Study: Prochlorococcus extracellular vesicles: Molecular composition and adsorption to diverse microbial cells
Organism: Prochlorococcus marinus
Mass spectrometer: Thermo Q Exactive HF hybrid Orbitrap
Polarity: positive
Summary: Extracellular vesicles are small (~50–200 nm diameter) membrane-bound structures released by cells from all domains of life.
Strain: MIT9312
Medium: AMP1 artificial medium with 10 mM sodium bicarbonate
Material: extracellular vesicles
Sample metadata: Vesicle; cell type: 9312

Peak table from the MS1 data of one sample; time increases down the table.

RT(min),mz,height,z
11.48,189.062,8.1e4,-
11.48,223.039,6.5e4,-
11.50,812.140,1.3e5,1
11.50,143.120,6.3e4,-
11.50,192.138,5.2e4,-
11.50,834.109,4.0e4,-
11.51,167.061,3.9e4,-
11.56,258.110,8.1e4,-
11.58,128.954,4.2e5,-
11.58,400.244,4.0e4,-
11.58,224.073,3.9e4,-
11.59,239.964,5.4e4,-
11.59,139.050,3.9e4,-
11.63,220.990,9.0e4,-
11.66,195.032,1.5e5,-
11.67,144.081,5.1e4,-
11.69,104.107,3.3e5,-
11.69,112.062,7.7e4,-
11.71,95.061,5.1e5,1
11.71,131.118,3.1e5,-
11.71,129.102,9.0e4,-
11.71,91.051,5.1e4,-
11.72,85.051,4.0e4,-
11.72,220.170,3.9e4,-
11.74,158.154,1.1e5,-
11.74,179.997,5.2e4,-
11.74,150.077,4.4e4,-
11.74,156.113,4.4e4,-
11.75,318.112,1.3e5,-
11.75,172.108,4.7e4,-
11.75,223.053,4.5e4,-
11.75,121.076,4.4e4,-
11.78,165.064,1.5e5,-
11.78,115.061,5.2e4,-
11.78,158.027,4.6e4,-
11.78,432.238,4.2e4,-
11.78,282.030,4.0e4,-
11.80,146.093,1.2e5,-
11.80,394.007,5.2e4,-
11.82,142.119,9.1e4,-
11.85,88.051,2.5e5,-
11.85,216.086,4.5e4,-
11.89,136.062,1.7e5,-
11.89,186.944,1.4e5,-
11.89,148.060,8.9e4,-
11.93,239.149,4.3e4,-
11.94,289.958,4.2e4,-
11.94,415.212,3.9e4,-
11.96,236.953,1.6e5,-
11.96,232.984,6.3e4,-
11.97,179.010,6.4e4,-
11.99,359.139,4.7e4,-
12.00,211.181,5.1e4,-
12.00,163.123,4.5e4,-
12.00,167.061,4.2e4,-
12.02,115.061,5.3e4,-
12.02,180.062,4.9e4,-
12.02,178.109,4.7e4,-
12.02,454.961,4.0e4,-
12.02,86.080,3.9e4,-
12.04,165.064,1.6e5,-
12.04,180.113,4.0e4,-
12.04,226.937,4.0e4,-
12.05,123.007,5.7e4,-
12.07,244.935,4.8e4,-
12.07,337.935,4.0e4,-
12.08,238.951,6.3e4,-
12.08,295.978,4.1e4,-
12.10,141.085,5.1e4,-
12.15,181.052,5.3e4,-
12.16,102.128,4.4e5,1
12.16,346.950,4.0e4,-
12.18,186.160,1.5e5,-
12.18,165.064,1.4e5,-
12.18,314.998,1.0e5,-
12.19,268.250,6.9e4,-
12.19,303.960,6.6e4,-
12.19,158.015,4.0e4,-
12.21,240.998,7.2e4,-
12.23,212.986,9.4e4,-
12.26,130.098,1.2e5,-
12.26,167.061,4.7e4,-
12.26,83.015,4.2e4,-
12.29,227.082,4.0e5,1
12.29,226.047,1.8e5,-
12.29,267.062,8.8e4,-
12.29,142.119,8.2e4,-
12.29,307.054,6.1e4,-
12.29,248.030,6.0e4,-
12.29,243.059,5.5e4,-
12.29,283.039,4.6e4,-
12.30,311.051,4.1e4,-
12.30,293.031,3.9e4,-
12.34,101.108,2.8e5,-
12.34,167.068,2.7e5,-
12.34,277.053,1.9e5,-
12.34,258.009,5.0e4,-
12.34,127.025,4.4e4,-
12.35,179.054,4.2e5,-
12.35,173.031,2.1e5,-
